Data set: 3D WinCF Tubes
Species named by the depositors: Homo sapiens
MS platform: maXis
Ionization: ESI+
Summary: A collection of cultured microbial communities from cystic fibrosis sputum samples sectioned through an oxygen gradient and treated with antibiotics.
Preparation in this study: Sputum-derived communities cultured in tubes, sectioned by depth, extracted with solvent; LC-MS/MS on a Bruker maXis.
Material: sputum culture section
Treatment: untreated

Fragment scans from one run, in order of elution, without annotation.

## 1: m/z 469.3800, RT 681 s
    115.0546,6%
    149.1349,5%
    162.9986,6%
    175.0293,6%
    213.0493,5%
    223.8040,5%
    231.0887,6%
    236.9944,7%
    243.2907,6%
    252.0877,5%
    253.9659,5%
    283.0461,6%
    287.1813,5%
    385.1728,6%
    429.3521,7%
    466.5333,100%
    467.4547,5%
    467.5388,79%

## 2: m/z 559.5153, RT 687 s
    162.0432,14%
    183.0724,13%
    184.9978,15%
    215.1347,16%
    270.0783,13%
    322.3489,41%
    323.3458,13%
    370.3452,14%
    416.3461,21%
    445.3815,12%
    470.1619,12%
    471.3954,14%
    515.3120,14%
    515.4094,19%
    556.5977,13%
    557.0902,14%
    557.4703,20%
    559.5234,100%

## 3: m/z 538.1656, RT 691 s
    88.0731,22%
    130.0697,23%
    149.0419,42%
    253.2441,24%
    254.2882,27%
    281.0506,25%
    282.2798,100%
    283.2788,36%
    284.2933,28%
    299.0602,36%
    299.3021,32%
    300.0614,29%
    301.0612,34%
    396.2054,24%
    416.0427,23%
    535.3489,23%
    536.5809,45%
    536.6105,56%

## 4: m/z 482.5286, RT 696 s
    147.0117,13%
    158.9605,11%
    162.9983,14%
    195.0450,13%
    213.2550,12%
    228.2308,11%
    230.2476,15%
    231.2637,14%
    242.2823,12%
    254.2819,30%
    255.2889,11%
    258.2764,16%
    279.1231,11%
    286.8004,12%
    297.0673,12%
    480.4777,11%
    480.5551,41%
    482.5251,100%

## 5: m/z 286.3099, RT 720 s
    106.9074,11%
    129.0626,11%
    146.0575,15%
    158.0561,13%
    170.0990,11%
    171.0804,11%
    175.0601,100%
    176.0764,14%
    186.0530,95%
    188.0734,31%
    188.0981,16%
    189.0757,12%
    200.0696,16%
    202.0868,12%
    203.1252,11%
    226.1143,11%
    241.1186,22%
    242.1383,15%

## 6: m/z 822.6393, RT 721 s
    170.0680,15%
    184.0729,14%
    250.1565,18%
    265.2552,14%
    305.9833,13%
    333.1800,12%
    333.2199,16%
    348.1336,13%
    527.3802,18%
    561.3818,12%
    628.5928,13%
    751.5354,32%
    752.5269,15%
    753.3760,12%
    754.5549,10%
    756.5493,12%
    820.6191,11%
    822.6396,100%

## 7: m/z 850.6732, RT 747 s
    146.9792,12%
    226.0494,15%
    297.2604,12%
    535.4100,13%
    587.5431,10%
    598.4927,11%
    600.5000,10%
    721.4828,15%
    725.5572,13%
    735.5345,12%
    761.6285,10%
    780.5513,21%
    781.6170,14%
    782.5726,30%
    783.5518,13%
    807.9928,11%
    813.4736,11%
    850.6807,100%

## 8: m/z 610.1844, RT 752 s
    149.0438,24%
    221.0846,51%
    239.0978,31%
    241.0972,15%
    281.0497,24%
    285.0103,75%
    286.0082,20%
    299.0667,28%
    300.0636,34%
    301.0578,20%
    309.3264,14%
    344.9791,14%
    355.0692,100%
    356.0689,48%
    357.0688,28%
    373.0948,15%
    415.0382,22%
    419.9945,16%

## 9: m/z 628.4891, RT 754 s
    107.0679,8%
    109.0974,8%
    146.9822,9%
    158.9608,8%
    162.0508,9%
    168.0367,7%
    184.9816,8%
    226.9591,7%
    268.9428,9%
    313.2715,8%
    347.9225,7%
    406.1471,8%
    423.1469,8%
    521.5799,8%
    560.4996,100%
    561.5024,46%
    562.5114,13%
    626.6312,8%

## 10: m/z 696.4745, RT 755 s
    226.9493,18%
    311.3035,12%
    369.3474,12%
    404.1024,13%
    418.8926,12%
    491.1402,12%
    529.0891,12%
    560.5028,100%
    561.5035,27%
    562.5074,23%
    567.3368,12%
    576.4973,12%
    577.5048,12%
    599.6151,16%
    639.5070,12%
    693.6536,12%
    694.6215,34%
    694.7429,12%

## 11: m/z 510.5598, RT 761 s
    147.0157,13%
    227.1797,12%
    242.2403,14%
    242.9339,11%
    254.2874,12%
    256.3024,13%
    258.2888,14%
    268.3069,15%
    282.3037,11%
    294.3156,14%
    318.7850,14%
    364.3061,12%
    382.8116,12%
    426.7963,10%
    492.5811,11%
    508.5451,71%
    508.5754,100%
    510.5628,40%

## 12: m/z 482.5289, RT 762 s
    84.0748,13%
    97.0946,12%
    147.0204,12%
    214.2546,14%
    226.2497,14%
    228.2684,12%
    254.2836,20%
    254.3107,13%
    257.3089,13%
    258.2752,13%
    258.3015,18%
    277.1537,13%
    287.1841,12%
    291.0134,13%
    345.0688,12%
    464.5246,24%
    480.5495,97%
    482.5273,100%
